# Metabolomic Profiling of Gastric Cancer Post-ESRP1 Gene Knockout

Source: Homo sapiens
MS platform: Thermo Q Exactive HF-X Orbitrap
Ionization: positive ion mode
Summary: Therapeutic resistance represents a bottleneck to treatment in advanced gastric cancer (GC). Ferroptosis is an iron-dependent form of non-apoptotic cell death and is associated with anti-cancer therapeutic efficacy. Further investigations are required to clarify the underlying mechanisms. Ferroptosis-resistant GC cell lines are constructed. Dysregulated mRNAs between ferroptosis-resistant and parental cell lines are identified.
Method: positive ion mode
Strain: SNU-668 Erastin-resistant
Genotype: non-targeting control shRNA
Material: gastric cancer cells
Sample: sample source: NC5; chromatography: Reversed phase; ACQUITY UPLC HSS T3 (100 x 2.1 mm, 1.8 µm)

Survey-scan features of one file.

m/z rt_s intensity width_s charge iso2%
668.025 36 9.0e5 11 - -
82.014 36 7.7e5 4 - -
118.110 36 1.9e6 7 - -
150.092 36 1.1e6 4 - -
142.035 37 2.1e6 5 - -
652.051 37 1.2e6 8 - -
103.112 37 7.8e6 2 - -
75.081 37 1.5e6 8 - -
271.042 37 7.9e5 11 - -
161.066 38 1.2e6 6 - -
203.223 38 7.7e6 4 1 -
129.139 38 1.7e6 5 - -
112.112 38 1.3e6 2 - -
101.009 38 7.6e5 7 - -
105.003 39 3.3e6 2 - -
105.073 39 2.8e6 8 - -
120.966 39 1.5e6 10 - -
145.034 39 8.6e5 10 - -
192.032 39 2.1e6 5 - -
157.011 39 1.4e6 4 - -
103.112 39 9.6e6 8 - -
91.058 39 8.1e6 24 - -
147.050 39 3.7e6 9 1 -
122.126 39 2.5e6 15 - -
137.059 39 1.8e6 5 - -
166.995 39 8.3e5 11 - -
371.100 40 1.3e6 10 - -
118.062 40 9.8e5 7 - -
129.040 40 8.3e5 8 - -
106.004 40 7.6e5 10 - -
88.076 40 5.9e6 8 - -
101.060 40 1.3e6 31 - -
450.018 40 8.7e5 17 - -
113.009 40 8.2e5 11 - -
105.003 41 4.7e6 4 - -
347.024 41 3.2e6 4 1 -
223.063 41 2.1e6 10 - -
210.985 41 1.8e6 12 - -
131.019 41 1.8e6 6 - -
362.998 41 1.5e6 3 - -
193.002 41 8.1e5 7 - -
104.115 41 7.8e5 12 - -
83.086 41 3.2e6 23 - -
219.071 41 2.8e6 10 - -
174.992 41 2.7e6 9 - -
249.045 41 2.5e6 9 1 -
254.124 41 2.3e6 5 - -
86.993 41 2.3e6 15 - -
189.097 41 2.1e6 8 - -
161.011 41 2.0e6 10 - -
325.042 41 1.4e6 5 - -
630.070 41 1.4e6 9 - -
101.096 41 7.9e5 13 - -
107.001 42 8.0e5 11 - -
145.049 42 2.4e6 45 - -
426.990 43 1.2e6 9 - -
156.974 43 9.6e5 11 - -
137.016 43 9.1e5 6 - -
603.021 43 7.4e5 10 - -
121.065 43 5.9e6 20 - -
79.076 43 2.3e6 17 - -
81.070 43 2.1e6 30 - -
445.119 43 9.7e5 23 - -
159.014 44 1.3e7 10 1 -
177.024 44 1.2e7 11 1 16
228.995 44 2.8e6 12 - -
112.051 44 2.2e6 4 - -
131.019 44 1.7e6 2 - -
324.058 44 1.4e6 11 - -
150.091 44 1.2e6 3 - -
136.062 45 2.8e6 3 - -
370.051 45 1.9e6 3 - -
208.616 45 1.7e6 2 - -
221.050 45 1.5e6 8 - -
230.113 45 1.5e6 5 - -
206.152 45 8.4e5 4 - -
158.117 45 8.3e5 6 - -
283.282 45 7.8e5 15 - -
113.035 45 1.3e7 6 1 7
136.076 45 7.4e6 4 1 -
198.037 45 5.4e6 4 1 -
386.046 45 4.1e6 4 1 -
333.053 45 3.8e6 3 2 -
665.096 45 3.6e6 4 1 -
119.086 45 3.6e6 12 - -
124.039 45 2.9e6 8 - -
176.055 45 2.7e6 4 - -
402.020 45 2.5e6 3 - -
85.029 45 2.3e6 3 - -
203.139 45 1.4e6 3 - -
687.079 45 1.1e6 4 - -
203.040 45 1.0e6 8 - -
386.025 45 8.3e5 5 - -
98.984 46 1.3e7 25 - -
200.040 46 3.4e6 8 - -
428.036 46 2.1e6 10 - -
179.048 46 1.5e6 5 - -
214.011 46 1.4e6 4 - -
205.028 46 9.1e5 8 - -
154.035 46 8.5e5 7 - -
256.263 46 7.9e5 33 - -
244.066 46 7.8e5 5 - -
347.050 46 7.7e5 7 - -
104.053 46 1.2e7 5 1 -
148.042 46 4.1e6 6 - -
286.096 46 3.7e6 5 - -
172.040 46 3.3e6 15 - -
87.027 46 2.1e6 5 - -
151.058 46 1.9e6 5 - -
233.059 46 9.8e5 5 - -
82.066 47 9.5e6 7 - -
168.065 47 9.2e5 3 - -
406.145 47 9.0e5 3 - -
330.072 47 1.1e7 6 1 -
346.046 47 5.6e6 6 - -
137.059 47 2.3e6 8 - -
368.028 47 1.6e6 4 - -
352.054 47 1.5e6 6 - -
107.049 47 8.5e5 15 - -
124.052 48 1.4e6 7 - -
96.045 48 1.1e6 4 - -
119.086 49 3.2e6 8 - -
124.059 49 1.1e7 6 1 -
82.066 50 1.1e7 7 - -
114.073 50 7.4e6 24 - -
106.050 50 4.5e6 8 - -
90.055 50 6.2e6 4 - -
82.538 50 5.5e6 4 - -
542.067 50 1.3e6 9 - -
664.115 51 8.7e6 5 1 -
332.561 51 6.1e6 6 2 -
137.018 51 2.0e6 5 - -
686.097 51 1.5e6 7 - -
137.035 51 8.8e5 6 - -
123.031 51 7.5e5 3 - -
259.093 51 2.0e6 8 - -
130.050 52 8.2e6 2 - -
160.031 52 3.2e6 10 - -
175.108 52 2.1e6 8 - -
96.045 52 1.2e6 5 - -
84.095 52 1.2e6 9 - -
123.060 52 1.1e6 6 - -
83.536 52 1.1e6 15 - -
160.025 52 8.5e5 11 - -
404.177 52 7.8e5 8 - -
119.035 53 2.1e6 9 - -
246.144 53 8.9e5 8 - -
290.134 53 8.5e5 6 - -
138.043 53 9.0e6 8 - -
273.084 53 7.2e6 6 1 -
88.076 53 6.4e6 29 - -
311.039 53 6.1e6 11 - -
318.119 53 3.9e6 9 1 -
110.035 53 2.6e6 5 - -
132.073 53 2.2e6 4 - -
175.998 53 1.3e6 11 - -
223.031 53 1.1e6 5 - -
256.991 53 8.5e5 16 - -
136.076 54 1.4e7 8 1 -
130.050 54 8.1e6 3 - -
181.009 54 2.3e6 8 - -
196.983 54 2.0e6 7 - -
205.020 54 1.8e6 9 - -
282.119 54 1.4e6 4 - -
83.038 54 1.2e6 7 - -
268.140 54 6.3e6 8 1 -
132.097 54 2.5e6 4 - -
83.061 54 2.1e6 29 - -
248.149 54 8.8e5 4 - -
182.103 55 1.1e6 8 - -
88.112 55 1.1e6 18 - -
73.532 55 1.2e6 10 - -
86.082 55 7.5e5 6 - -
102.092 55 6.0e6 36 - -
119.049 55 3.9e6 9 - -
91.055 56 6.4e6 13 - -
132.130 56 2.4e6 4 - -
132.096 56 2.3e6 4 - -
96.922 56 1.4e6 7 - -
95.049 57 3.8e6 7 - -
137.079 57 1.8e6 5 - -
82.066 57 1.1e7 8 - -
123.040 57 9.5e5 12 - -
213.123 58 1.7e6 14 2 -
280.091 58 1.7e6 14 - -
242.018 58 9.3e5 13 - -
270.144 58 7.7e5 13 - -
82.538 58 6.7e6 7 - -
132.096 58 3.5e6 2 - -
152.057 58 1.5e6 6 - -
91.055 59 6.9e6 3 - -
119.086 59 2.8e6 5 - -
94.045 59 2.4e6 16 - -
175.022 59 1.0e6 6 - -
106.050 59 4.3e6 16 - -
104.107 60 1.4e7 6 - -
84.067 60 1.1e6 6 - -
132.066 60 1.1e6 16 - -
91.055 61 8.9e6 2 - -
90.055 61 6.5e6 20 - -
